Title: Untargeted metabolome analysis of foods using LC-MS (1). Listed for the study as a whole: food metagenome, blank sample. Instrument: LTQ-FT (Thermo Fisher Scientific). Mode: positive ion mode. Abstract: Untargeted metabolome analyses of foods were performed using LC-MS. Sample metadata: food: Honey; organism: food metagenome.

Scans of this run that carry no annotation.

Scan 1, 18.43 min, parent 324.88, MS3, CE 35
high (>40%):
162.858; 270.937; 288.931
mid (10-40%):
109.143; 144.996; 288.295
low (<10%):
97.054; 127.018; 195.077; 252.711; 258.837; 276.027; 306.441; 307.509

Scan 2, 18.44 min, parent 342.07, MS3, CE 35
high (>40%):
163.005; 288.838; 324.104; 324.908
mid (10-40%):
144.910; 161.221; 180.874; 198.123; 204.145; 212.354; 225.783; 259.106; 268.206; 281.926; 294.069
low (<10%):
133.925; 164.216; 181.900; 238.226; 241.301; 250.348; 271.036; 307.031

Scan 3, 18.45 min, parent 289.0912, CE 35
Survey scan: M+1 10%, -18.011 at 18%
high (>40%):
253.035; 271.073
mid (10-40%):
127.048; 145.003; 162.948; 198.912; 222.998; 243.131
low (<10%):
96.957; 99.007; 108.976; 116.979; 161.103; 165.057; 169.006; 181.030; 189.171; 193.140; 207.039; 208.184; 211.091; 225.078; 229.091; 235.094; 240.977; 259.083; 261.158; 279.966

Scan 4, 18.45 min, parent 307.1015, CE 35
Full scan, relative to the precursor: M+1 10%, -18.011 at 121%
high (>40%):
289.141
mid (10-40%):
144.928; 162.858; 240.974; 261.010; 271.089
low (<10%):
96.976; 161.001; 169.043; 170.836; 180.961; 199.126; 203.009; 204.158; 207.175; 211.113; 213.113; 217.152; 218.861; 224.975; 229.094; 235.050; 242.954; 246.798; 253.034; 258.772; 276.842; 278.943

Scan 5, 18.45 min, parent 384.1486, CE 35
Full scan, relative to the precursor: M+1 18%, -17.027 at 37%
high (>40%):
325.096
mid (10-40%):
204.987; 221.970; 288.834; 366.248; 367.132
low (<10%):
126.950; 139.041; 156.863; 163.073; 203.082; 216.789; 218.059; 237.152; 239.075; 240.995; 254.840; 260.979; 270.941; 314.985; 330.966; 336.387; 338.264; 340.045; 348.333; 349.319; 356.198

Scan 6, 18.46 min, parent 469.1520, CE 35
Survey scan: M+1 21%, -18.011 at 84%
high (>40%):
289.038; 307.071; 324.901; 450.984
mid (10-40%):
241.065; 271.045; 306.368; 378.987; 415.123; 432.715; 460.256
low (<10%):
138.918; 145.050; 211.116; 225.140; 234.839; 242.974; 253.302; 261.234; 304.043; 334.201; 385.085; 399.010; 403.072; 420.946; 433.328; 439.313; 452.306

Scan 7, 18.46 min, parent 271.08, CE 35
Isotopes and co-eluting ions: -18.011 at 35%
high (>40%):
253.000
mid (10-40%):
126.875; 181.042; 193.079; 204.919; 207.085; 225.053; 235.089; 241.111; 243.018
low (<10%):
80.873; 96.980; 108.932; 130.916; 145.037; 154.813; 163.083; 165.007; 173.008; 174.951; 177.034; 184.817; 189.101; 195.187; 211.064; 213.088; 223.090; 235.961

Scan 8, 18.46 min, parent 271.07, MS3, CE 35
high (>40%):
126.923; 207.163; 225.048; 234.966; 243.220; 253.139
mid (10-40%):
94.928; 108.920; 136.255; 145.001; 163.097; 168.753; 179.249; 181.095; 192.964; 210.351; 217.288; 229.180
low (<10%):
80.750; 96.811; 98.955; 106.709; 111.010; 128.704; 176.998; 199.027; 211.062; 227.061

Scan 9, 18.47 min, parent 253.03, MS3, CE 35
high (>40%):
131.118; 225.083
mid (10-40%):
108.839; 113.168; 126.813; 161.183; 162.904; 174.253; 191.170; 193.043; 206.919; 222.972; 235.037
low (<10%):
99.158; 140.928; 168.847; 209.065

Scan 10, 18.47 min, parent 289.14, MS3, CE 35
high (>40%):
271.141
mid (10-40%):
126.959; 144.913; 228.966; 235.084; 240.901; 243.014; 253.028; 259.107; 261.135
low (<10%):
82.899; 98.982; 111.103; 119.131; 124.945; 132.942; 168.972; 172.817; 180.916; 182.978; 193.307; 194.858; 202.875; 207.121; 211.219; 216.892; 222.950; 224.722

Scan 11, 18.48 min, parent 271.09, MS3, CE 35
high (>40%):
242.906; 253.118
mid (10-40%):
110.807; 123.209; 157.076; 180.893; 199.164; 212.903; 217.263; 234.936; 241.128
low (<10%):
81.172; 112.908; 125.154; 126.890; 135.108; 142.844; 144.938; 150.905; 165.216; 173.087; 183.281; 196.311; 204.851; 207.026; 211.202; 225.139

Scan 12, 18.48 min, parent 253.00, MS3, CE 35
high (>40%):
223.125; 235.115
mid (10-40%):
126.976; 135.139; 139.016; 162.957; 177.035; 189.164; 193.017; 207.121; 225.100
low (<10%):
94.874; 109.071; 128.914; 152.922; 154.767; 160.633; 164.825; 171.382; 175.199; 179.000; 191.050; 195.050; 205.206; 209.030; 211.020; 217.119; 236.206
